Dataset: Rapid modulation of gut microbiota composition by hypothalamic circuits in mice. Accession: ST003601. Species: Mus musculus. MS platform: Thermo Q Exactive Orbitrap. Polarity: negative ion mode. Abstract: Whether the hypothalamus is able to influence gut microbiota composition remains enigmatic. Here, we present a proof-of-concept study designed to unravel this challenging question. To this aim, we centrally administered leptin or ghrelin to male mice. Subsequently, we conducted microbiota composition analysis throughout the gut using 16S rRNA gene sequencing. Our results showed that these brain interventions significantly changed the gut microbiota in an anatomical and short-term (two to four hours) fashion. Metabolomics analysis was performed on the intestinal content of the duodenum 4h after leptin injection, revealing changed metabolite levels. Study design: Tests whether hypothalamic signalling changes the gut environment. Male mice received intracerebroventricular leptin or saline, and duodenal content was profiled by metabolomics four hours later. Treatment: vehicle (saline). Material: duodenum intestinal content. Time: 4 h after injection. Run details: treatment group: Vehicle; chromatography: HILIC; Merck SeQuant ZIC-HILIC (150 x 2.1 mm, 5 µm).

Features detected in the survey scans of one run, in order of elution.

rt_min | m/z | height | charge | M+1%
1.61 | 162.0240 | 1.0e6 | - | -
1.61 | 415.2338 | 3.9e5 | - | -
1.61 | 171.0308 | 1.5e5 | - | -
1.67 | 208.9863 | 9.9e5 | - | -
1.67 | 236.0050 | 8.5e5 | - | -
1.67 | 172.0989 | 7.2e5 | - | -
1.67 | 91.9905 | 5.1e5 | - | -
1.67 | 147.0133 | 3.4e5 | - | -
1.67 | 260.0231 | 3.2e5 | - | -
1.67 | 353.0340 | 3.0e5 | - | -
1.67 | 178.9850 | 2.4e5 | - | -
1.67 | 118.0060 | 1.3e5 | - | -
1.67 | 211.0618 | 9.5e4 | - | -
1.67 | 203.0567 | 8.0e4 | - | -
1.67 | 414.2213 | 5.1e4 | - | -
1.72 | 137.0367 | 9.9e5 | - | -
1.72 | 68.9957 | 9.9e5 | - | -
1.72 | 426.1953 | 8.9e5 | 1 | 18
1.72 | 132.8691 | 6.4e5 | - | -
1.72 | 188.9504 | 5.8e5 | - | -
1.72 | 115.0047 | 4.9e5 | - | -
1.72 | 152.9971 | 4.9e5 | - | -
1.72 | 174.0781 | 4.2e5 | - | -
1.72 | 261.0072 | 3.7e5 | - | -
1.72 | 311.0233 | 3.3e5 | - | -
1.72 | 181.0622 | 2.7e5 | - | -
1.78 | 343.1763 | 9.7e5 | - | -
1.78 | 91.0013 | 5.1e5 | - | -
1.78 | 275.0231 | 4.8e5 | - | -
1.78 | 187.0256 | 4.7e5 | - | -
1.78 | 465.3217 | 3.1e5 | - | -
1.78 | 189.0777 | 3.0e5 | - | -
1.78 | 162.8402 | 1.6e5 | - | -
1.78 | 379.2130 | 1.3e5 | - | -
1.78 | 219.0337 | 1.3e5 | - | -
1.83 | 73.0291 | 7.9e5 | - | -
1.83 | 275.0350 | 4.1e5 | - | -
1.83 | 492.2786 | 2.7e5 | - | -
1.83 | 152.0364 | 2.6e5 | - | -
1.83 | 177.0415 | 2.3e5 | - | -
1.83 | 160.8431 | 1.6e5 | - | -
1.88 | 527.2678 | 7.9e5 | - | -
1.88 | 346.1694 | 6.3e5 | - | -
1.88 | 545.2775 | 6.2e5 | - | -
1.88 | 413.1819 | 5.9e5 | - | -
1.88 | 366.1017 | 5.3e5 | - | -
1.88 | 499.2728 | 4.4e5 | - | -
1.88 | 307.0857 | 4.1e5 | - | -
1.88 | 269.0247 | 3.4e5 | - | -
1.88 | 317.0338 | 3.3e5 | - | -
1.88 | 418.2275 | 3.2e5 | - | -
1.88 | 231.9319 | 2.6e5 | - | -
1.88 | 480.2789 | 2.5e5 | - | -
1.88 | 413.2181 | 2.2e5 | - | -
1.88 | 207.0338 | 2.0e5 | - | -
1.88 | 416.2114 | 1.9e5 | - | -
1.88 | 282.0651 | 1.9e5 | - | -
1.88 | 407.1721 | 1.7e5 | - | -
1.88 | 212.9904 | 1.6e5 | - | -
1.88 | 220.0290 | 1.5e5 | - | -
1.88 | 411.2020 | 9.7e4 | - | -
1.88 | 375.2752 | 6.7e4 | - | -
1.94 | 193.0183 | 1.0e6 | - | -
1.94 | 350.1068 | 6.8e5 | - | -
1.94 | 158.0834 | 6.6e5 | - | -
1.94 | 180.8798 | 4.3e5 | - | -
1.94 | 309.1013 | 4.3e5 | - | -
1.94 | 351.1488 | 2.0e5 | - | -
1.94 | 358.1696 | 1.7e5 | - | -
1.94 | 88.9879 | 1.2e5 | - | -
1.99 | 222.0120 | 4.1e5 | - | -
1.99 | 223.0095 | 3.9e5 | - | -
1.99 | 165.0427 | 8.8e4 | - | -
2.05 | 124.9893 | 9.1e5 | - | -
2.05 | 235.0650 | 7.7e5 | - | -
2.05 | 291.0355 | 6.8e5 | - | -
2.05 | 83.0143 | 5.3e5 | - | -
2.05 | 100.0131 | 4.3e5 | - | -
2.05 | 151.0445 | 4.2e5 | - | -
2.05 | 303.0906 | 4.2e5 | - | -
2.05 | 60.2541 | 3.9e5 | - | -
2.05 | 157.0151 | 3.6e5 | - | -
2.05 | 101.0255 | 3.3e5 | - | -
2.05 | 237.0805 | 2.8e5 | - | -
2.05 | 287.0024 | 2.7e5 | - | -
2.05 | 293.0701 | 1.9e5 | - | -
2.05 | 79.9565 | 1.0e5 | - | -
2.10 | 334.9757 | 9.0e5 | 1 | 11
2.10 | 290.0516 | 4.8e5 | - | -
2.10 | 478.3166 | 3.1e5 | - | -
2.10 | 155.8752 | 3.0e5 | - | -
2.10 | 182.9975 | 2.9e5 | - | -
2.10 | 383.1707 | 2.9e5 | - | -
2.10 | 368.9372 | 2.1e5 | - | -
2.10 | 366.9397 | 1.6e5 | - | -
2.10 | 191.0106 | 1.1e5 | - | -
2.10 | 112.9908 | 1.1e5 | - | -
2.10 | 259.0044 | 1.1e5 | - | -
2.10 | 452.3016 | 1.1e5 | - | -
2.10 | 423.2753 | 5.8e4 | - | -
2.16 | 339.0934 | 4.7e5 | - | -
2.21 | 68.9958 | 9.6e5 | - | -
2.21 | 865.5047 | 8.3e5 | 1 | 63
2.21 | 778.5707 | 6.9e5 | 1 | 42
2.21 | 464.3016 | 6.1e5 | - | -
2.21 | 251.0591 | 2.9e5 | - | -
2.21 | 659.3443 | 2.7e5 | - | -
2.21 | 841.5045 | 2.3e5 | - | -
2.21 | 186.0780 | 1.2e5 | - | -
2.21 | 73.9708 | 1.1e5 | - | -
2.21 | 183.0006 | 1.1e5 | - | -
2.21 | 138.0319 | 6.8e4 | - | -
2.27 | 181.0516 | 1.0e6 | - | -
2.27 | 491.2280 | 6.4e5 | - | -
2.27 | 203.9978 | 6.2e5 | - | -
2.27 | 349.0024 | 5.2e5 | - | -
2.27 | 279.9953 | 2.3e5 | - | -
2.27 | 290.9999 | 9.7e4 | - | -
2.27 | 843.5181 | 8.0e4 | - | -
2.27 | 140.0114 | 7.6e4 | - | -
2.27 | 223.0465 | 7.1e4 | - | -
2.32 | 253.0175 | 9.7e5 | - | -
2.32 | 202.0728 | 5.9e5 | - | -
2.32 | 229.1195 | 5.1e5 | - | -
2.32 | 229.0541 | 4.9e5 | - | -
2.32 | 249.0074 | 3.6e5 | - | -
2.32 | 330.1671 | 2.4e5 | - | -
2.32 | 366.1438 | 2.1e5 | - | -
2.32 | 376.1436 | 2.1e5 | - | -
2.32 | 173.0464 | 2.0e5 | - | -
2.32 | 283.0858 | 1.6e5 | - | -
2.32 | 381.2286 | 1.2e5 | - | -
2.32 | 220.0290 | 1.1e5 | - | -
2.38 | 276.0723 | 9.8e5 | - | -
2.38 | 179.0393 | 9.1e5 | - | -
2.38 | 232.0651 | 8.7e5 | - | -
2.38 | 146.0470 | 8.4e5 | - | -
2.38 | 289.0199 | 6.3e5 | - | -
2.38 | 369.0650 | 4.5e5 | - | -
2.38 | 385.1866 | 4.2e5 | - | -
2.38 | 321.0459 | 3.9e5 | - | -
2.38 | 134.8662 | 3.5e5 | - | -
2.38 | 388.1800 | 3.2e5 | - | -
2.38 | 295.0493 | 3.0e5 | - | -
2.38 | 182.9819 | 3.0e5 | - | -
2.38 | 347.1349 | 2.8e5 | - | -
2.38 | 214.9294 | 2.5e5 | - | -
2.38 | 356.1538 | 2.3e5 | - | -
2.38 | 223.0576 | 2.1e5 | - | -
2.38 | 169.0152 | 2.0e5 | - | -
2.38 | 307.0307 | 2.0e5 | - | -
2.38 | 191.0205 | 1.8e5 | - | -
2.38 | 190.0552 | 1.7e5 | - | -
2.38 | 249.0614 | 1.6e5 | - | -
2.38 | 390.1958 | 1.5e5 | - | -
2.38 | 136.8643 | 1.5e5 | - | -
2.38 | 425.1791 | 1.1e5 | - | -
2.38 | 240.0645 | 7.5e4 | - | -
2.43 | 503.2127 | 9.7e5 | - | -
2.43 | 793.5052 | 6.6e5 | 1 | 47
2.43 | 540.3355 | 6.0e5 | 1 | 33
2.43 | 132.8691 | 5.7e5 | - | -
2.43 | 429.2130 | 5.2e5 | 1 | 24
2.43 | 298.9994 | 4.7e5 | - | -
2.43 | 115.0083 | 4.6e5 | - | -
2.43 | 178.0003 | 4.5e5 | - | -
2.43 | 376.1798 | 3.9e5 | - | -
2.43 | 450.1979 | 3.6e5 | - | -
2.43 | 495.2233 | 3.5e5 | - | -
2.43 | 242.9469 | 3.3e5 | - | -
2.43 | 795.5190 | 2.8e5 | 1 | 60
2.43 | 244.9439 | 2.5e5 | - | -
2.43 | 79.9566 | 2.3e5 | - | -
2.43 | 389.2187 | 1.7e5 | - | -
2.43 | 334.1332 | 1.5e5 | - | -
2.43 | 162.8950 | 1.3e5 | - | -
2.43 | 373.1508 | 1.1e5 | - | -
2.43 | 364.0861 | 1.1e5 | - | -
2.43 | 432.2320 | 1.0e5 | - | -
2.43 | 200.0206 | 8.7e4 | - | -
2.43 | 191.9947 | 8.4e4 | - | -
2.43 | 374.1280 | 7.4e4 | - | -
2.43 | 183.0552 | 7.0e4 | - | -
2.49 | 68.9958 | 9.8e5 | - | -
2.49 | 179.0029 | 9.7e5 | - | -
2.49 | 203.0205 | 6.3e5 | - | -
2.49 | 538.3194 | 5.3e5 | - | -
2.49 | 271.0044 | 3.0e5 | - | -
2.49 | 357.1779 | 2.0e5 | - | -
2.49 | 204.0883 | 1.1e5 | - | -
2.49 | 391.2707 | 6.8e4 | - | -
2.54 | 379.1391 | 9.3e5 | - | -
2.54 | 273.0376 | 6.6e5 | - | -
2.54 | 381.1357 | 3.0e5 | - | -
2.54 | 262.0025 | 2.6e5 | - | -
2.54 | 413.2181 | 2.5e5 | - | -
2.54 | 233.1033 | 1.9e5 | - | -
2.54 | 293.0514 | 1.8e5 | - | -
2.54 | 255.0181 | 1.6e5 | - | -
2.54 | 204.9818 | 1.6e5 | - | -
2.54 | 265.0395 | 1.2e5 | - | -
2.54 | 158.9921 | 5.6e4 | - | -
2.60 | 415.1974 | 1.0e6 | 1 | 24
2.60 | 133.0155 | 8.2e5 | - | -
2.60 | 190.0188 | 8.0e5 | - | -
2.60 | 199.0199 | 7.7e5 | - | -
2.60 | 223.0650 | 7.6e5 | - | -
2.60 | 319.0970 | 7.6e5 | - | -
2.60 | 150.9814 | 7.4e5 | - | -
2.60 | 181.0186 | 7.0e5 | - | -
2.60 | 207.0516 | 6.1e5 | - | -
2.60 | 181.0550 | 5.7e5 | - | -
2.60 | 393.0650 | 5.6e5 | - | -
2.60 | 401.2043 | 5.5e5 | - | -
2.60 | 144.0677 | 5.1e5 | - | -
2.60 | 130.9312 | 5.0e5 | - | -
2.60 | 80.9656 | 4.9e5 | - | -
2.60 | 221.0307 | 4.8e5 | - | -
2.60 | 105.0205 | 4.5e5 | - | -
2.60 | 142.0520 | 4.2e5 | - | -
2.60 | 254.0153 | 4.1e5 | - | -
2.60 | 767.4902 | 4.0e5 | - | -
2.60 | 529.2832 | 3.8e5 | 1 | 33
2.60 | 431.2289 | 3.7e5 | - | -
2.60 | 103.0048 | 3.6e5 | - | -
2.60 | 224.0416 | 3.6e5 | - | -
2.60 | 245.9842 | 3.5e5 | - | -
2.60 | 177.0235 | 3.3e5 | - | -
2.60 | 723.4986 | 3.0e5 | - | -
2.60 | 84.0096 | 3.0e5 | - | -
2.60 | 501.2889 | 2.9e5 | - | -
2.60 | 152.9785 | 2.7e5 | - | -
2.60 | 128.0189 | 2.6e5 | - | -
2.60 | 177.0413 | 2.6e5 | - | -
2.60 | 531.2989 | 2.5e5 | - | -
2.60 | 545.2784 | 2.5e5 | - | -
2.60 | 251.0596 | 2.4e5 | - | -
2.60 | 259.0223 | 2.4e5 | - | -
2.60 | 144.9246 | 2.4e5 | - | -
2.60 | 139.0050 | 2.4e5 | - | -
2.60 | 368.1178 | 2.3e5 | - | -
2.60 | 492.2421 | 2.3e5 | - | -
2.60 | 285.0073 | 2.1e5 | - | -
2.60 | 82.9466 | 2.0e5 | - | -
2.60 | 427.1976 | 2.0e5 | - | -
2.60 | 247.1186 | 2.0e5 | - | -
2.60 | 265.1478 | 1.9e5 | - | -
2.60 | 192.0675 | 1.8e5 | - | -
2.60 | 311.1688 | 1.8e5 | - | -
2.60 | 84.9436 | 1.7e5 | - | -
2.60 | 174.0239 | 1.7e5 | - | -
2.60 | 102.0207 | 1.7e5 | - | -
2.60 | 320.1173 | 1.7e5 | - | -
2.60 | 325.1842 | 1.6e5 | - | -
2.60 | 116.9084 | 1.5e5 | - | -
2.60 | 114.0209 | 1.3e5 | - | -
2.60 | 284.0268 | 1.2e5 | - | -
2.60 | 116.9299 | 1.2e5 | - | -
2.60 | 69.0094 | 1.1e5 | - | -
2.60 | 166.0156 | 1.1e5 | - | -
2.60 | 318.1017 | 9.6e4 | - | -
2.60 | 251.0780 | 9.4e4 | - | -
2.60 | 157.8730 | 8.6e4 | - | -
2.60 | 137.0255 | 8.5e4 | - | -
2.60 | 189.0775 | 7.8e4 | - | -
2.60 | 215.0564 | 7.7e4 | - | -
2.60 | 233.0680 | 5.8e4 | - | -
2.60 | 85.0048 | 5.8e4 | - | -
2.60 | 164.0478 | 5.7e4 | - | -
2.65 | 246.9919 | 1.0e6 | - | -
2.65 | 290.1065 | 8.8e5 | - | -
2.65 | 510.2887 | 7.3e5 | 1 | 32
2.65 | 352.1224 | 7.1e5 | 1 | 20
2.65 | 163.0411 | 6.6e5 | - | -
2.65 | 223.0498 | 6.2e5 | - | -
2.65 | 471.2418 | 5.9e5 | 1 | 26
2.65 | 168.0676 | 5.7e5 | - | -
2.65 | 202.0728 | 5.3e5 | - | -
2.65 | 206.9974 | 5.1e5 | - | -
2.65 | 513.2520 | 4.6e5 | - | -
2.65 | 169.0516 | 4.6e5 | - | -
2.65 | 661.3605 | 3.7e5 | 1 | 43
2.65 | 83.0255 | 3.6e5 | - | -
2.65 | 367.0495 | 3.3e5 | - | -
2.65 | 727.5298 | 3.2e5 | 1 | 52
2.65 | 304.0861 | 2.6e5 | - | -
2.65 | 137.0468 | 2.6e5 | - | -
2.65 | 699.4989 | 2.6e5 | 1 | 44
2.65 | 137.0368 | 2.3e5 | - | -
2.65 | 309.1015 | 2.0e5 | - | -
2.65 | 144.9930 | 2.0e5 | - | -
2.65 | 178.0275 | 1.7e5 | - | -
2.65 | 374.1648 | 1.7e5 | - | -
2.65 | 390.1595 | 1.6e5 | - | -
2.65 | 225.0462 | 1.6e5 | - | -
2.65 | 274.1113 | 1.6e5 | - | -
2.65 | 203.0568 | 1.6e5 | - | -
2.65 | 237.0441 | 1.4e5 | - | -
2.65 | 362.1644 | 1.3e5 | - | -
2.65 | 205.0723 | 1.3e5 | - | -
2.65 | 100.9345 | 1.2e5 | - | -
2.65 | 72.9933 | 1.2e5 | - | -
2.65 | 745.5027 | 1.2e5 | - | -
2.65 | 89.0296 | 1.1e5 | - | -
2.65 | 165.0315 | 1.1e5 | - | -
2.65 | 214.0726 | 1.0e5 | - | -
2.65 | 579.3910 | 8.7e4 | - | -
2.65 | 286.0414 | 8.6e4 | - | -
2.65 | 156.0063 | 8.5e4 | - | -
2.65 | 369.2144 | 7.7e4 | - | -
2.65 | 161.0831 | 7.7e4 | - | -
2.65 | 403.1981 | 7.5e4 | - | -
2.71 | 91.0015 | 4.9e5 | - | -
2.71 | 188.0572 | 3.4e5 | - | -
2.71 | 358.1622 | 6.1e4 | - | -
2.76 | 128.0416 | 4.5e5 | - | -
2.76 | 128.0316 | 4.3e5 | - | -
2.76 | 182.9817 | 3.7e5 | - | -
2.76 | 414.1995 | 3.6e5 | - | -
2.76 | 293.0777 | 3.1e5 | - | -
2.76 | 308.0987 | 2.3e5 | - | -
2.76 | 229.0063 | 2.1e5 | - | -
2.76 | 127.9980 | 9.7e4 | - | -
2.76 | 302.0519 | 9.0e4 | - | -
2.76 | 419.2288 | 7.1e4 | - | -
2.76 | 182.9226 | 6.7e4 | - | -
2.76 | 218.0674 | 6.0e4 | - | -
2.81 | 134.0504 | 9.2e5 | - | -
2.81 | 166.0100 | 3.8e5 | - | -
2.81 | 191.0318 | 3.4e5 | - | -
2.81 | 507.2231 | 3.3e5 | - | -
2.81 | 138.0572 | 2.6e5 | - | -
2.81 | 195.0704 | 2.3e5 | - | -
2.81 | 174.0417 | 2.3e5 | - | -
2.81 | 129.0337 | 2.2e5 | - | -
2.81 | 312.0312 | 2.0e5 | - | -
2.81 | 162.0498 | 1.8e5 | - | -
2.81 | 320.0623 | 1.7e5 | - | -
2.81 | 334.0780 | 1.4e5 | - | -
2.81 | 146.0470 | 1.2e5 | - | -
2.81 | 248.0233 | 1.1e5 | - | -
2.81 | 287.0076 | 6.1e4 | - | -
2.81 | 122.0010 | 4.7e4 | - | -
2.81 | 138.9719 | 4.2e4 | - | -
2.81 | 151.9998 | 3.8e4 | - | -
2.81 | 425.1819 | 3.7e4 | - | -
2.87 | 344.0399 | 9.3e5 | - | -
2.87 | 215.1040 | 8.0e5 | - | -
2.87 | 175.0257 | 3.7e5 | - | -
2.87 | 509.1592 | 3.6e5 | - | -
2.87 | 401.1818 | 2.6e5 | - | -
2.87 | 276.0545 | 2.3e5 | - | -
2.87 | 187.0256 | 2.0e5 | - | -
2.87 | 509.2752 | 1.7e5 | - | -
2.87 | 335.0230 | 1.3e5 | - | -
2.87 | 336.1486 | 1.2e5 | - | -
2.87 | 366.0865 | 1.1e5 | - | -
2.87 | 138.0320 | 1.0e5 | - | -
2.87 | 429.1765 | 8.7e4 | - | -
2.87 | 162.8401 | 6.1e4 | - | -
2.92 | 278.1064 | 5.0e5 | 1 | 9
2.92 | 160.8430 | 8.1e4 | - | -
2.92 | 114.9910 | 5.4e4 | - | -
2.92 | 256.9936 | 4.8e4 | - | -
2.98 | 133.9929 | 4.7e5 | - | -
2.98 | 231.0989 | 3.8e5 | - | -
2.98 | 461.1088 | 3.0e5 | - | -
2.98 | 758.2916 | 2.8e5 | 1 | 34
2.98 | 250.0390 | 2.4e5 | - | -
2.98 | 335.0888 | 1.4e5 | - | -
2.98 | 197.9906 | 1.1e5 | - | -
2.98 | 138.0208 | 1.0e5 | - | -
3.03 | 343.0817 | 6.2e5 | - | -
3.03 | 303.0025 | 4.8e5 | - | -
3.03 | 111.9764 | 4.0e5 | - | -
3.03 | 79.9577 | 2.9e5 | - | -
3.03 | 362.0221 | 2.5e5 | - | -
3.03 | 224.8039 | 1.7e5 | - | -
3.03 | 229.0043 | 1.6e5 | - | -
3.03 | 317.0183 | 1.4e5 | - | -
3.03 | 219.9924 | 1.3e5 | - | -
3.03 | 136.9924 | 1.2e5 | - | -
3.03 | 80.9655 | 1.2e5 | - | -
3.03 | 226.8017 | 1.1e5 | - | -
3.03 | 95.9529 | 1.1e5 | - | -
3.03 | 755.5275 | 6.6e4 | - | -
3.03 | 106.0057 | 5.1e4 | - | -
3.03 | 145.0630 | 4.8e4 | - | -
3.03 | 229.0871 | 3.4e4 | - | -
3.09 | 68.9958 | 9.5e5 | - | -
3.09 | 318.9321 | 6.4e5 | - | -
3.09 | 316.7391 | 4.9e5 | - | -
3.09 | 359.0109 | 4.7e5 | - | -
3.09 | 193.0360 | 3.3e5 | - | -
3.09 | 485.2211 | 2.2e5 | - | -
3.09 | 624.2532 | 2.2e5 | - | -
3.09 | 332.9476 | 1.9e5 | - | -
3.09 | 172.0624 | 5.7e4 | - | -
3.25 | 223.0651 | 8.9e5 | - | -
3.25 | 150.9989 | 3.1e5 | - | -
